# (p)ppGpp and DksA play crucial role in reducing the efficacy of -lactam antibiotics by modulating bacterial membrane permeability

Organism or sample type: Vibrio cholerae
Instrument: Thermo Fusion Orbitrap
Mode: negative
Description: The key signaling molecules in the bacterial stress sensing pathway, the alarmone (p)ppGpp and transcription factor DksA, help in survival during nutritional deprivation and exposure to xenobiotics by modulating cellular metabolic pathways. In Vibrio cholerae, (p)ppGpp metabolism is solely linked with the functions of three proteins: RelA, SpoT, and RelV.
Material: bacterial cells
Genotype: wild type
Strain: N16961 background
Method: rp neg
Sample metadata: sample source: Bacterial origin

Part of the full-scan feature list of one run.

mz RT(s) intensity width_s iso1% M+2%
617.2237 19 3.0e3 23 - -
308.8581 19 3.0e3 12 - -
124.8944 21 6.8e3 25 - -
257.9549 21 3.6e3 14 - -
90.7736 21 3.5e3 7 - -
184.8955 21 3.0e3 19 - -
230.7664 23 5.9e3 12 - -
179.9811 23 4.8e3 21 - -
323.8726 23 4.8e3 14 - -
360.8813 23 4.4e3 25 - -
246.9654 23 3.4e3 16 - -
163.8819 23 3.1e3 11 - -
260.9165 24 2.3e4 28 - -
262.9119 24 1.2e4 21 - -
474.8342 24 9.3e3 21 - -
161.8851 24 9.0e3 11 - -
148.9701 24 7.7e3 27 - -
232.7640 24 6.1e3 12 - -
328.8308 24 5.3e3 14 - -
158.8466 24 5.3e3 21 - -
256.8934 24 4.6e3 11 - -
100.0038 24 4.4e3 27 - -
168.9489 24 4.4e3 18 - -
289.8904 24 4.3e3 21 - -
115.0147 24 4.0e3 11 - -
140.0352 24 3.5e3 12 - -
263.8665 24 3.4e3 14 - -
373.8484 24 3.2e3 11 - -
91.0144 26 1.5e4 21 - -
245.8949 26 1.3e4 16 - -
197.8080 26 1.1e4 9 - -
195.8108 26 1.0e4 9 - -
416.8469 26 8.0e3 11 - -
216.8803 26 7.7e3 18 - -
138.8600 26 6.4e3 16 - -
234.7616 26 5.7e3 12 - -
104.9288 26 5.0e3 27 - -
152.9253 26 4.5e3 25 - -
294.8308 26 4.4e3 9 - -
279.8569 26 4.2e3 9 - -
